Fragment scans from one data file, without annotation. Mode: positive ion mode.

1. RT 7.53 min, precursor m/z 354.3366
m/e | 354.336
Height | 100

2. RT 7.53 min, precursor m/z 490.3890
m/e | 490.384
Height | 100

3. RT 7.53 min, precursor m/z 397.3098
m/e | 397.310
Height | 100

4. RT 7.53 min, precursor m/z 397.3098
m/e | 81.070 | 93.070 | 95.085 | 107.086 | 119.086 | 397.315
Height | 60 | 39 | 46 | 62 | 37 | 100

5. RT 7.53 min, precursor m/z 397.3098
m/e | 397.311
Height | 100

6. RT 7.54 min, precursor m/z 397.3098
m/e | 397.315
Height | 100

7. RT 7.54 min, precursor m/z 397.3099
m/e | 397.313
Height | 100

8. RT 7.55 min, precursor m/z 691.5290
m/e | 76.837 | 184.074 | 691.530
Height | 5 | 5 | 100

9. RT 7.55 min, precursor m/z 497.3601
m/e | 202.078 | 203.081 | 386.326 | 421.346 | 439.357 | 440.374 | 441.377 | 462.355 | 463.358 | 479.349
Height | 100 | 13 | 7 | 4 | 9 | 14 | 5 | 18 | 5 | 5

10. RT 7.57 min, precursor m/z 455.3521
m/e | 455.351
Height | 100

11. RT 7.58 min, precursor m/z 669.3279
m/e | 511.270 | 565.281 | 669.327
Height | 53 | 66 | 100

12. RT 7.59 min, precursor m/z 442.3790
m/e | 440.373 | 442.379
Height | 100 | 5

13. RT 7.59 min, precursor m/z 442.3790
m/e | 94.065 | 138.091 | 139.095 | 424.371
Height | 87 | 100 | 72 | 81

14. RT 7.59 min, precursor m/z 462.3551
m/e | 51.373 | 462.355
Height | 5 | 100

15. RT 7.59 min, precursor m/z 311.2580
m/e | 279.232 | 311.257
Height | 100 | 43

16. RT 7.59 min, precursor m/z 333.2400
m/e | 333.240
Height | 100

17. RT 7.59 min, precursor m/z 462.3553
m/e | 51.373 | 462.355
Height | 5 | 100

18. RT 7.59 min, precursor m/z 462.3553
m/e | 51.373 | 462.355
Height | 5 | 100

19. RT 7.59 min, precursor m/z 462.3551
m/e | 51.373 | 462.355
Height | 5 | 100

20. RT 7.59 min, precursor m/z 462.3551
m/e | 51.373 | 462.356
Height | 5 | 100

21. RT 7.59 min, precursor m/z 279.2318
m/e | 153.128 | 279.232
Height | 25 | 100

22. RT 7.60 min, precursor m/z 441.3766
m/e | 440.373 | 441.376
Height | 100 | 29

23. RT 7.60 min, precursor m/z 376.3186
m/e | 121.065 | 376.319
Height | 12 | 100

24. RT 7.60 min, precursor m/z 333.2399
m/e | 333.240
Height | 100

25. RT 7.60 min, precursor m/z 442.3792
m/e | 138.091 | 424.370
Height | 34 | 100

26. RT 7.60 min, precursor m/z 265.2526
m/e | 265.253
Height | 100

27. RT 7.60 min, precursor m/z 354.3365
m/e | 354.336
Height | 100

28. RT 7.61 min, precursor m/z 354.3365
m/e | 97.101 | 354.337
Height | 24 | 100

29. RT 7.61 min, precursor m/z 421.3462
m/e | 421.346
Height | 100

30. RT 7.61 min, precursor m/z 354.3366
m/e | 354.338
Height | 100

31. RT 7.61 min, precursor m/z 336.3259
m/e | 319.300 | 336.327
Height | 38 | 100

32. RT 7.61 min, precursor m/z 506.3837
m/e | 506.384
Height | 100

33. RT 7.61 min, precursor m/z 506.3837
m/e | 506.383
Height | 100

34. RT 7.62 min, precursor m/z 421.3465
m/e | 421.346
Height | 100

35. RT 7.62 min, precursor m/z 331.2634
m/e | 331.263
Height | 100

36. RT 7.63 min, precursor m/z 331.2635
m/e | 331.263
Height | 100

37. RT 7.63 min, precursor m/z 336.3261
m/e | 319.299 | 336.326
Height | 37 | 100

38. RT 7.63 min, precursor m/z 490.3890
m/e | 490.389
Height | 100

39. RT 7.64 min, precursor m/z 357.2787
m/e | 95.086 | 109.101 | 119.086 | 265.253 | 339.266 | 357.277
Height | 18 | 18 | 19 | 15 | 24 | 100

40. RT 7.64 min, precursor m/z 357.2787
m/e | 95.085 | 109.101 | 121.101 | 135.117 | 265.253 | 339.265 | 357.276
Height | 23 | 30 | 21 | 16 | 28 | 24 | 100

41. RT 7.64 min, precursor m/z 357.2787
m/e | 81.070 | 95.086 | 107.086 | 121.101 | 265.253 | 357.276
Height | 30 | 38 | 27 | 28 | 51 | 100

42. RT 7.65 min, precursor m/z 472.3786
m/e | 188.107
Height | 100

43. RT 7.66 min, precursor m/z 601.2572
m/e | 601.257
Height | 100

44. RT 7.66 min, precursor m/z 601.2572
m/e | 507.275 | 601.258
Height | 15 | 100

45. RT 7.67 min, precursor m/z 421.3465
m/e | 421.347
Height | 100

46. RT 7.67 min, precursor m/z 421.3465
m/e | 171.138 | 421.346
Height | 20 | 100

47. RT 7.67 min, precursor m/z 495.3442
m/e | 477.333 | 495.344
Height | 14 | 100

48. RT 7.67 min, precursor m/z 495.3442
m/e | 477.333 | 495.344
Height | 13 | 100

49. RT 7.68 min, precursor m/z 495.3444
m/e | 477.333 | 495.345
Height | 14 | 100

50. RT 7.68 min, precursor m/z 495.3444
m/e | 495.344 | 495.442
Height | 100 | 51

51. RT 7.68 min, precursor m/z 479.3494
m/e | 479.350
Height | 100

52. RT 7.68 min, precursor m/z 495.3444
m/e | 495.341
Height | 100

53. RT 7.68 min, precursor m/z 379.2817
m/e | 379.272
Height | 100

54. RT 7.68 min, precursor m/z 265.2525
m/e | 265.253
Height | 100

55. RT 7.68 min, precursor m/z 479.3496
m/e | 479.350
Height | 100

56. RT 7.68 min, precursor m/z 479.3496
m/e | 479.350
Height | 100

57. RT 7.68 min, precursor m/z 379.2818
m/e | 379.282
Height | 100

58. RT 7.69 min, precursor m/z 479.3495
m/e | 53.261 | 479.350
Height | 5 | 100

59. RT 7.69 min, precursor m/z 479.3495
m/e | 479.350
Height | 100

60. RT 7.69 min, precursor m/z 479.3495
m/e | 479.349
Height | 100

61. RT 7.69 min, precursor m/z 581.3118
m/e | 581.312
Height | 100

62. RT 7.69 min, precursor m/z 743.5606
m/e | 265.253 | 339.289 | 353.305 | 357.300 | 358.303 | 497.360 | 743.561
Height | 23 | 42 | 10 | 81 | 18 | 51 | 100

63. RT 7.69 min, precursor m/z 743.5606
m/e | 603.534 | 743.561
Height | 2 | 100

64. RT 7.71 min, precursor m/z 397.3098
m/e | 81.070 | 109.101 | 397.313
Height | 100 | 82 | 66

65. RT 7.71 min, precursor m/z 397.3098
m/e | 81.070 | 397.312
Height | 94 | 100

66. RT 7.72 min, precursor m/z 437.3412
m/e | 419.331 | 437.341
Height | 19 | 100

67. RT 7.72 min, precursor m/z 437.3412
m/e | 437.344
Height | 100

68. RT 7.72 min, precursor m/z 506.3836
m/e | 59.049 | 67.054 | 81.070 | 93.070 | 105.070 | 107.085 | 109.101 | 506.380
Height | 85 | 40 | 39 | 27 | 31 | 27 | 73 | 100

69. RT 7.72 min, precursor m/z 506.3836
m/e | 59.049 | 506.380
Height | 100 | 66

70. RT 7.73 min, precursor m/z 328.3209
m/e | 81.045 | 110.020 | 111.020 | 144.982 | 202.078 | 203.081 | 275.237 | 328.321
Height | 3 | 6 | 3 | 2 | 100 | 13 | 4 | 4

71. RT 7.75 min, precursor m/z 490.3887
m/e | 490.389
Height | 100

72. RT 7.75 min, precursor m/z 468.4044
m/e | 468.404
Height | 100

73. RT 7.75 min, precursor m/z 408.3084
m/e | 81.019 | 250.178
Height | 100 | 99

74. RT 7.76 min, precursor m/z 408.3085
m/e | 89.060 | 195.123 | 221.175 | 250.178 | 391.342
Height | 35 | 19 | 17 | 30 | 100

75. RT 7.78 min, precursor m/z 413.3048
m/e | 413.305
Height | 100

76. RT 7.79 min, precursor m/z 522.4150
m/e | 522.415
Height | 100

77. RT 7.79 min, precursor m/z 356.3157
m/e | 356.316
Height | 100

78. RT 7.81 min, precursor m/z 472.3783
m/e | 472.402
Height | 100

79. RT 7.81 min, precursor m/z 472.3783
m/e | 472.378
Height | 100

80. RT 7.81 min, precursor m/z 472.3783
m/e | 472.401
Height | 100

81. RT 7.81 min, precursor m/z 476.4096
m/e | 476.410
Height | 100

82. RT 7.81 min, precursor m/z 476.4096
m/e | 476.377
Height | 100

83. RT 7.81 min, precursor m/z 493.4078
m/e | 493.325
Height | 100

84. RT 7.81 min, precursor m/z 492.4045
m/e | 492.401
Height | 100

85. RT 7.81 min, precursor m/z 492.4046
m/e | 492.405
Height | 100

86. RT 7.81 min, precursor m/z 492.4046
m/e | 492.406
Height | 100

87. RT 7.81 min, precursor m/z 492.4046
m/e | 492.336
Height | 100

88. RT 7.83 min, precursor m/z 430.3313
m/e | 133.101
Height | 100

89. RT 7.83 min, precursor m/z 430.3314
m/e | 193.122
Height | 100

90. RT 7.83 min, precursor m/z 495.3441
m/e | 495.344 | 495.441
Height | 100 | 14

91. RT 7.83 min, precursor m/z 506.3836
m/e | 506.380
Height | 100

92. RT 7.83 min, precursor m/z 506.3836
m/e | 506.379
Height | 100

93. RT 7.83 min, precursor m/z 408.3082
m/e | 81.019 | 94.026 | 221.175 | 250.178
Height | 100 | 38 | 34 | 65

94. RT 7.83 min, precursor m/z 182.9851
m/e | 182.985
Height | 100

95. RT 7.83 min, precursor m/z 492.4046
m/e | 492.404
Height | 100

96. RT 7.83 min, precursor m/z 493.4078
m/e | 493.326
Height | 100

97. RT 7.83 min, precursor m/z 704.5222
m/e | 704.522
Height | 100

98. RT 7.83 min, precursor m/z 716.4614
m/e | 86.096 | 162.956 | 575.503 | 657.390 | 716.463
Height | 8 | 11 | 6 | 28 | 100

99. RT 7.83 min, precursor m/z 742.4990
m/e | 86.096 | 95.085 | 146.982 | 162.956 | 559.433 | 560.435 | 601.523 | 683.418 | 684.421 | 742.491
Height | 8 | 1 | 5 | 4 | 16 | 1 | 1 | 27 | 2 | 100

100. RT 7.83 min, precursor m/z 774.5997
m/e | 774.600
Height | 100
